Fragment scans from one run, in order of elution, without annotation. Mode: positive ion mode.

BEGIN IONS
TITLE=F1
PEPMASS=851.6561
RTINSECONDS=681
117.9681 3
135.1198 2
273.2065 2
289.1620 3
303.1313 2
308.2735 2
315.0228 3
341.0244 3
355.0655 2
384.3189 2
593.0993 2
639.4779 2
713.4625 3
778.4330 2
849.5414 2
849.6692 3
850.0704 3
851.6515 100
END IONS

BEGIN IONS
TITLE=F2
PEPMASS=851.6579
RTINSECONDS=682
151.0687 1
195.1417 2
225.1476 2
309.1096 2
309.2744 1
355.0697 1
427.1649 2
545.2920 2
550.9499 1
569.4236 2
606.4312 1
687.5517 1
713.4636 1
785.5337 1
821.5630 1
832.6157 2
848.6511 2
851.6550 100
END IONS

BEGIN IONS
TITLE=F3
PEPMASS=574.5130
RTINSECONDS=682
132.0673 21
151.1456 20
177.1673 14
191.1394 12
220.1970 19
289.3405 16
293.0341 15
308.1863 13
308.2953 100
318.2711 33
332.2906 20
333.1730 15
406.3241 17
571.5167 12
572.3989 13
572.4803 14
572.5225 16
574.5188 47
END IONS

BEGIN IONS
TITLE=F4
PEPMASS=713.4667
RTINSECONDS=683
113.1003 15
120.9694 15
168.0670 13
176.9967 13
192.0041 14
195.0010 45
211.1986 14
219.1813 13
235.0580 13
308.3117 21
339.2206 12
523.5085 15
561.5054 13
563.4144 11
573.4866 23
579.5317 14
699.5344 14
713.4695 100
END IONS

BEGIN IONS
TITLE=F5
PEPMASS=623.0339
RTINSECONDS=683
123.9996 10
247.9666 9
331.9584 10
351.9600 16
393.9857 18
413.9733 16
415.9781 13
455.9772 19
456.0143 10
475.9994 20
477.9915 36
512.9958 11
540.0056 82
541.0134 12
558.0238 32
619.3651 15
620.4649 10
623.0321 100
END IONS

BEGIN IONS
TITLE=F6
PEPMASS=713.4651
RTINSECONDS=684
117.9590 12
121.0635 13
164.0039 14
176.9958 14
189.1316 11
195.0016 53
220.1808 11
265.1141 12
406.2976 11
495.0873 11
499.2608 10
523.4783 16
524.4659 10
555.9666 11
579.9781 10
635.5417 13
710.5410 17
713.4614 100
END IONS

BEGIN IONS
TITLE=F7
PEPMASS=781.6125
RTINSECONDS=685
102.0806 9
107.0606 8
110.1010 10
163.1103 9
190.9739 6
259.9996 7
265.1697 7
271.1139 7
310.2322 6
321.2124 6
435.2950 9
483.3674 7
556.5262 8
711.4449 6
713.4620 7
779.4783 6
779.5403 10
781.6155 100
END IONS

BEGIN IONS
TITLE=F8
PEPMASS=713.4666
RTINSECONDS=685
119.0934 7
123.9318 8
133.1058 7
164.0094 7
191.1661 7
195.0083 21
197.0931 9
211.0826 8
213.1654 8
247.2074 7
335.2746 6
368.1415 6
437.2080 6
471.0653 6
551.4922 13
711.4640 7
711.6204 8
713.4651 100
END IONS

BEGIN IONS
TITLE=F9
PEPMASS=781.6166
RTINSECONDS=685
111.1141 6
190.1444 7
194.9759 6
195.0046 5
269.0932 6
277.0824 7
281.1466 5
288.9832 7
306.2856 6
440.2785 5
459.2610 5
492.3616 5
567.4541 6
610.3439 7
713.4597 10
738.5608 6
779.5287 7
781.6171 100
END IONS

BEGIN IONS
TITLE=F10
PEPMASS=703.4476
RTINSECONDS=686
167.9936 13
173.1573 13
195.0006 100
223.0907 12
231.1985 13
239.1816 13
255.1082 12
267.1574 14
301.0356 11
445.2659 12
509.4758 26
531.4422 12
534.0739 12
582.4005 12
655.5800 12
700.4612 12
700.5764 15
701.4634 27
END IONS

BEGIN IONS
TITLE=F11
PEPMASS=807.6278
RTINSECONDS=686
137.1347 5
198.9737 5
234.1292 7
235.0953 5
247.2340 5
274.0407 6
277.2248 4
282.0539 4
427.2064 5
449.1913 6
567.2339 5
597.9820 5
672.1175 4
738.4741 8
739.4803 7
787.0427 4
805.4979 10
807.6268 100
END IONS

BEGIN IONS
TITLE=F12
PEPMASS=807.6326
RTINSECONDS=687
122.0958 3
129.9898 3
156.1385 2
284.2667 2
303.9654 2
309.2733 2
330.2672 2
373.2194 2
375.2296 3
377.2377 2
554.9732 3
720.7596 2
725.3640 2
764.9058 2
772.5831 2
805.4899 3
805.5774 2
807.6294 100
END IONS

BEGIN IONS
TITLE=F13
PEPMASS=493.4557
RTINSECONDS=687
168.0288 13
199.2428 10
203.1388 10
205.1876 18
243.2857 12
246.1884 9
270.3174 15
298.9217 10
318.7893 12
358.3037 9
393.1171 10
422.4023 11
423.2855 9
486.7795 10
490.4366 14
490.4670 29
491.4295 21
493.4535 100
END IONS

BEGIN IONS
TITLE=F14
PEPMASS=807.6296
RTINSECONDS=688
115.0586 2
190.1283 2
195.0052 2
198.9734 3
283.2077 2
286.2463 2
314.2061 2
376.1767 2
448.9790 2
605.0423 2
739.4458 2
740.4760 3
751.0867 2
776.9503 2
787.4727 2
804.5202 2
805.7098 3
807.6249 100
END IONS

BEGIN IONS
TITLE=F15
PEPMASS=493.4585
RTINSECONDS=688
119.0579 7
142.9408 11
172.8768 10
185.1169 7
197.1051 15
212.0317 8
251.1635 8
261.1119 9
267.2560 13
268.0734 12
290.9641 17
414.1434 9
424.9903 10
437.3640 11
490.3320 9
490.4321 18
491.4381 18
493.4611 100
END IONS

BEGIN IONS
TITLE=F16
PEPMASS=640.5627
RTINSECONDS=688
129.0400 20
170.1493 16
179.1860 14
333.0530 21
336.3269 40
358.3061 13
358.6633 17
359.3174 16
364.3553 34
365.3472 26
386.3373 21
440.4147 16
556.7175 14
588.3932 14
601.4658 16
637.4162 18
638.5543 14
640.5582 100
END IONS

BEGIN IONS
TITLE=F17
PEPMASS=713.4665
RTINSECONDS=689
124.0862 5
173.0775 5
194.9987 9
195.0767 6
203.1527 4
227.1106 12
251.1026 4
286.1889 5
301.2144 4
319.2803 5
333.2906 5
538.4951 5
551.4524 5
551.5126 5
642.3013 5
710.5494 4
711.5439 12
713.4612 100
END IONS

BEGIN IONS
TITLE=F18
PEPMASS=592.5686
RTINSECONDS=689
100.1118 8
125.0966 5
168.1348 6
229.2220 6
251.1205 6
254.2448 6
308.2950 19
311.2610 6
336.3248 83
337.3316 15
338.3366 8
347.1678 6
364.3576 100
365.3613 20
553.4398 11
571.4427 6
589.5506 35
590.5467 21
END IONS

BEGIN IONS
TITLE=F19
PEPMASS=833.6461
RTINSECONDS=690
129.9884 2
182.1136 2
183.1907 2
198.9703 2
301.0594 2
332.9972 2
338.9284 2
411.1291 2
622.4466 2
653.5665 2
665.4136 2
699.4481 2
701.0176 2
745.2851 2
769.2969 2
816.2367 2
829.4531 2
833.6471 100
END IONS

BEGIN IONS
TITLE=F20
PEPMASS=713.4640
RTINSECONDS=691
120.9646 5
135.1195 8
137.1414 7
192.0004 6
195.0043 14
225.0886 7
247.1279 6
275.1489 4
337.2169 4
451.0263 5
545.3428 4
664.4798 4
681.0023 4
710.5428 9
711.1799 5
711.4183 5
711.4625 4
713.4622 100
END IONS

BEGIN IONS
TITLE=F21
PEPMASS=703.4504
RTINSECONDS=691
99.1152 17
142.1187 15
159.2005 15
179.0715 19
195.0034 100
196.0040 21
224.2421 12
235.1299 11
281.0552 14
388.1901 12
414.0971 13
428.2249 14
452.1970 12
509.4655 21
549.4484 12
638.7055 12
640.9611 11
701.5746 15
END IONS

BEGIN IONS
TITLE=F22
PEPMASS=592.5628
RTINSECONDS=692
114.0911 16
125.0991 16
247.2586 14
254.2437 15
308.3007 28
310.3251 14
331.2791 15
336.3317 79
337.3416 17
364.3542 100
365.3661 39
545.4876 14
551.4329 17
589.5493 24
589.6277 17
590.4501 25
590.5651 27
590.6014 15
END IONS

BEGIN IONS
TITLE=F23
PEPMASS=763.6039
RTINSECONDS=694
135.1111 3
149.1333 3
187.1469 4
197.1132 3
199.0068 3
216.9873 4
244.1743 3
418.9810 3
471.3002 4
477.2623 2
527.5029 4
548.4763 3
585.4072 3
616.5322 3
707.4061 3
760.5464 3
761.6402 3
763.6049 100
END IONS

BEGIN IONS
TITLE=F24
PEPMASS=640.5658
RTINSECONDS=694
95.0909 15
164.1495 12
192.0055 10
299.1442 12
311.3023 13
325.1907 11
337.3310 18
358.2980 13
358.3207 13
359.3043 10
385.3125 10
386.3425 12
415.1473 12
478.4962 11
545.4581 12
637.5049 12
638.5117 11
640.5618 100
END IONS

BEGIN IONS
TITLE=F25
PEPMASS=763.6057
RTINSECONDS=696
198.9767 7
206.0210 7
210.9822 9
220.1300 6
319.0001 7
354.9156 8
363.0269 9
423.2300 10
451.2374 7
494.9498 7
508.1224 7
565.0576 7
625.2168 6
698.3902 9
726.4725 7
730.1229 10
759.5204 9
763.6063 100
END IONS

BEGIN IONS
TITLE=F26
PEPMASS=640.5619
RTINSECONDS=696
155.0192 10
220.2223 15
229.2172 10
309.1725 11
336.3293 11
356.1998 11
358.2976 11
362.3427 13
370.3069 10
375.3351 11
384.3234 17
386.3469 32
519.4747 12
541.4341 11
588.8989 14
598.4167 10
637.6208 13
640.5554 100
END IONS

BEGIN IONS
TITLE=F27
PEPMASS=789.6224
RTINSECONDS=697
175.1250 4
196.0126 5
198.9841 4
204.0892 5
226.9548 5
389.1548 4
420.2965 5
450.2503 5
507.2184 4
676.4415 4
720.5044 5
725.4658 5
747.4753 4
756.4701 5
786.0942 4
787.2744 7
787.5946 15
789.6201 100
END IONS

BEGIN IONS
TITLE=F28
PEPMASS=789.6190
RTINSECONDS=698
158.9637 2
199.0413 3
215.1065 2
251.1506 2
256.0347 2
257.0614 2
300.9756 2
306.8969 2
505.2175 2
605.5159 2
646.3317 2
654.5791 2
680.7731 3
717.4077 2
722.6342 2
786.5074 2
787.6127 2
789.6119 100
END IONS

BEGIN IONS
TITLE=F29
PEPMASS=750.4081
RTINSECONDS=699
117.9592 2
198.9747 9
268.1999 2
565.3426 6
579.3591 4
653.3138 4
691.4813 5
692.4731 5
693.3470 3
709.3785 100
710.3851 43
710.4987 4
711.3795 37
712.3729 10
713.3804 6
713.4592 12
714.4783 3
748.6019 3
END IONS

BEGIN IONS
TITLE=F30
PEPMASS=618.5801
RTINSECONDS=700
143.1334 26
161.1340 22
175.1496 27
224.2068 20
336.3248 100
337.3303 22
353.9549 31
362.3388 48
364.3583 69
456.0002 28
475.9977 27
477.9846 52
539.9998 44
558.0169 23
581.4622 20
615.5735 33
616.5674 31
618.5804 35
END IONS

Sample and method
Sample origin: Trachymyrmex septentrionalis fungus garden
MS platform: maXis
Study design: Fungus garden extracts from Trachymyrmex septentrionalis ant colonies were profiled by LC-MS/MS to test an ion identity networking workflow. The design is observational across colonies, with methanol blanks and a standard mix.
Latitude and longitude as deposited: 35.88 N, 78.76 W
Material: fungus garden
Method: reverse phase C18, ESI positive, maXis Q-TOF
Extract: dichloromethane-methanol 2:1
Title: IIN - Fungus-growing T. septentrionalis Gardens Extracts LC-MS/MS
Tags: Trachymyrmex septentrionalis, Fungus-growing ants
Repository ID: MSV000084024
